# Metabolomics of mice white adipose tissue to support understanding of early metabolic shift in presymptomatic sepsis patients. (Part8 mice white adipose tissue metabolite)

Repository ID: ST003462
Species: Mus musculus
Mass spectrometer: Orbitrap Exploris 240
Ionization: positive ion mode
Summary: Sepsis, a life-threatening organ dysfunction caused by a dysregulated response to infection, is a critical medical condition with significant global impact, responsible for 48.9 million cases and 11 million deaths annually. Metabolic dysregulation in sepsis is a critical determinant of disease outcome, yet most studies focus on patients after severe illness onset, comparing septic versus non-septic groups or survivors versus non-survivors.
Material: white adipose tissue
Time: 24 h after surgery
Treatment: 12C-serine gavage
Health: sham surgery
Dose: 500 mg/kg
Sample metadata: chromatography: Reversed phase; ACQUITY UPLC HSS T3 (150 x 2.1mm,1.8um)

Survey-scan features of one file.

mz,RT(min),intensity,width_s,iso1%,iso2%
127.075,6.79,1.5e5,19,-,-
518.982,6.79,1.4e5,3,-,-
117.070,6.79,7.8e4,5,-,-
215.125,6.80,4.5e5,5,-,-
88.022,6.80,2.8e5,3,-,-
188.093,6.81,4.4e5,3,-,-
328.233,6.81,1.8e5,4,-,-
311.206,6.81,1.8e5,4,-,-
167.071,6.81,1.1e5,4,-,-
143.070,6.82,2.5e5,3,-,-
504.302,6.82,2.1e5,3,-,-
350.217,6.82,1.7e5,3,-,-
131.052,6.82,1.2e5,3,-,-
177.112,6.82,6.3e4,6,-,-
239.089,6.82,6.0e4,4,-,-
148.977,6.82,5.7e4,6,-,-
304.696,6.83,3.3e5,3,-,-
125.096,6.83,3.0e5,22,-,-
333.699,6.83,2.3e5,3,-,-
296.183,6.83,1.9e5,3,-,-
342.212,6.83,1.8e5,3,-,-
151.075,6.83,6.7e4,4,-,-
201.112,6.83,5.3e4,3,-,-
136.990,6.83,5.3e4,5,-,-
153.091,6.84,3.7e5,6,-,-
202.144,6.84,2.7e5,5,-,-
152.107,6.84,2.6e5,5,-,-
211.133,6.84,2.3e5,29,-,-
142.123,6.84,2.0e5,4,-,-
135.080,6.84,2.0e5,3,-,-
203.128,6.84,1.1e5,3,-,-
231.123,6.84,1.0e5,3,-,-
159.102,6.84,8.9e4,5,-,-
182.118,6.84,8.7e4,4,-,-
232.154,6.85,3.1e5,3,-,-
214.144,6.85,2.0e5,5,-,-
793.707,6.85,1.6e5,3,-,-
154.123,6.85,1.5e5,5,-,-
446.296,6.85,9.7e4,3,-,-
181.085,6.85,8.6e4,8,-,-
213.111,6.85,7.5e4,10,-,-
238.143,6.85,6.8e4,5,-,-
103.075,6.85,5.5e4,3,-,-
246.862,6.85,5.4e4,7,-,-
139.075,6.86,1.2e5,12,-,-
210.089,6.86,1.2e5,3,-,-
67.054,6.86,8.6e4,4,-,-
96.044,6.86,6.7e4,8,-,-
190.077,6.86,6.3e4,7,-,-
269.137,6.86,5.6e4,9,-,-
326.709,6.88,5.3e5,3,-,-
109.101,6.88,4.7e5,8,-,-
335.223,6.88,2.3e5,3,-,-
187.133,6.88,1.6e5,4,-,-
255.120,6.88,1.2e5,3,-,-
163.039,6.89,4.7e5,3,-,-
149.023,6.89,2.7e5,3,-,-
372.259,6.89,1.7e5,5,-,-
140.107,6.90,4.9e5,3,-,-
241.068,6.90,4.7e5,3,-,-
283.105,6.90,2.4e5,3,-,-
718.721,6.90,1.3e5,3,-,-
348.722,6.91,5.4e5,3,-,-
386.238,6.91,3.0e5,3,-,-
684.860,6.91,1.3e5,4,-,-
102.091,6.91,1.1e5,32,-,-
548.648,6.92,5.9e5,3,91,-
696.438,6.92,5.7e5,3,-,-
234.134,6.92,5.3e5,3,-,-
357.236,6.92,5.0e5,3,-,-
239.089,6.92,2.9e5,2,-,-
237.170,6.92,1.6e5,8,-,-
111.044,6.92,1.3e5,5,-,-
144.065,6.92,9.7e4,31,-,-
123.055,6.92,8.4e4,25,-,-
89.071,6.92,8.0e4,33,-,-
156.102,6.93,8.3e4,21,-,-
498.804,6.94,4.9e5,5,55,-
87.044,6.94,2.6e5,3,-,-
111.080,6.94,1.2e5,35,-,-
119.959,6.94,1.2e5,34,-,-
227.175,6.95,4.7e5,3,-,-
294.179,6.95,4.5e5,3,-,-
370.736,6.95,4.0e5,3,-,-
272.197,6.95,3.2e5,3,-,-
416.285,6.95,1.6e5,3,-,-
177.112,6.95,1.4e5,3,-,-
201.112,6.95,1.1e5,11,-,-
159.102,6.95,9.3e4,8,-,-
88.112,6.95,8.1e4,15,-,-
453.344,6.96,4.4e5,3,-,-
115.075,6.96,4.3e5,3,-,-
182.190,6.96,3.6e5,3,-,-
933.345,6.96,2.4e5,3,-,-
199.095,6.96,1.8e5,9,-,-
139.075,6.96,1.1e5,11,-,-
208.133,6.96,1.0e5,9,-,-
231.135,6.97,2.9e5,3,-,-
933.463,6.97,2.6e5,4,-,-
430.265,6.97,2.2e5,3,-,-
281.196,6.97,1.5e5,6,-,-
116.986,6.97,1.4e5,34,-,-
151.075,6.97,1.1e5,4,-,-
213.147,6.97,1.0e5,5,-,-
115.037,6.97,9.1e4,11,-,-
166.086,6.97,6.4e4,7,-,-
219.063,6.99,6.2e5,3,-,-
392.749,6.99,2.1e5,3,-,-
784.491,6.99,1.8e5,3,-,-
116.071,6.99,1.3e5,33,-,-
187.133,6.99,9.1e4,9,-,-
131.070,6.99,6.7e4,10,-,-
826.686,7.00,6.0e5,3,132,-
763.172,7.00,4.8e5,3,-,-
827.184,7.00,4.7e5,3,-,-
902.110,7.00,4.4e5,3,-,-
901.927,7.00,4.3e5,3,-,-
708.946,7.00,4.2e5,2,-,-
902.019,7.00,4.1e5,3,-,-
763.634,7.00,3.8e5,3,-,-
708.875,7.00,3.7e5,3,-,-
902.292,7.00,3.6e5,3,-,-
826.602,7.00,3.4e5,3,229,-
708.803,7.00,3.3e5,3,-,-
902.202,7.00,3.3e5,3,-,-
763.708,7.00,3.2e5,3,-,-
709.090,7.00,2.9e5,4,-,-
763.093,7.00,2.8e5,3,-,-
708.731,7.00,2.2e5,4,-,-
709.018,7.00,1.9e5,3,-,-
765.094,7.00,1.6e5,3,-,-
831.348,7.00,1.5e5,3,-,-
828.600,7.00,1.2e5,3,-,-
175.090,7.00,7.4e4,9,-,-
152.107,7.00,6.6e4,8,-,-
244.154,7.00,6.4e4,6,-,-
763.556,7.01,5.1e5,3,-,-
277.128,7.01,4.2e5,3,-,-
901.837,7.01,4.0e5,3,-,-
219.123,7.01,3.6e5,2,-,-
252.207,7.01,3.3e5,2,-,-
195.099,7.01,3.3e5,4,-,-
765.016,7.01,1.7e5,4,-,-
763.787,7.01,1.6e5,3,-,-
831.430,7.01,1.5e5,5,-,-
175.096,7.01,1.3e5,3,-,-
157.086,7.01,1.2e5,3,-,-
460.312,7.01,9.0e4,3,-,-
129.053,7.01,7.7e4,9,-,-
227.212,7.02,3.7e5,3,-,-
116.107,7.02,2.7e5,4,-,-
294.215,7.02,2.6e5,3,-,-
189.112,7.02,8.3e4,3,-,-
86.060,7.02,8.1e4,11,-,-
168.919,7.02,6.7e4,10,-,-
218.139,7.02,6.0e4,6,-,-
246.862,7.02,6.0e4,8,-,-
212.176,7.03,3.8e5,3,-,-
231.159,7.03,1.4e5,4,-,-
249.170,7.03,1.2e5,4,-,-
143.118,7.03,1.0e5,3,-,-
198.185,7.03,5.9e4,5,-,-
276.126,7.04,3.2e5,3,-,-
69.070,7.04,3.1e5,3,-,-
266.223,7.04,2.1e5,3,-,-
123.080,7.04,2.1e5,36,-,-
99.044,7.04,1.7e5,9,-,-
227.022,7.04,1.2e5,4,-,-
255.121,7.04,1.1e5,5,-,-
72.044,7.04,8.4e4,15,-,-
271.152,7.04,6.1e4,3,-,-
83.049,7.04,5.6e4,3,-,-
364.233,7.05,5.7e5,3,-,-
111.117,7.05,4.2e5,3,-,-
158.118,7.05,2.8e5,4,-,-
141.091,7.05,2.6e5,18,-,-
169.120,7.05,2.2e5,3,-,-
213.110,7.05,1.9e5,5,-,-
166.123,7.05,1.3e5,3,-,-
271.115,7.05,1.0e5,8,-,-
131.961,7.05,8.7e4,11,-,-
251.126,7.05,6.6e4,5,-,-
453.344,7.06,4.1e5,3,-,-
221.138,7.06,1.3e5,5,-,-
342.249,7.06,1.2e5,5,-,-
228.159,7.06,1.1e5,5,-,-
243.122,7.06,7.7e4,5,-,-
294.118,7.06,7.2e4,3,-,-
347.204,7.07,2.4e5,5,-,-
339.228,7.07,1.9e5,3,-,-
769.243,7.09,5.2e5,4,38,-
846.166,7.09,4.6e5,5,-,-
769.425,7.09,3.9e5,3,73,-
846.066,7.09,3.6e5,5,-,-
769.334,7.09,3.5e5,5,61,-
845.866,7.09,3.5e5,5,86,-
846.266,7.09,3.5e5,4,-,-
769.061,7.09,3.2e5,3,44,-
769.516,7.09,3.0e5,4,-,-
705.223,7.09,2.9e5,3,-,-
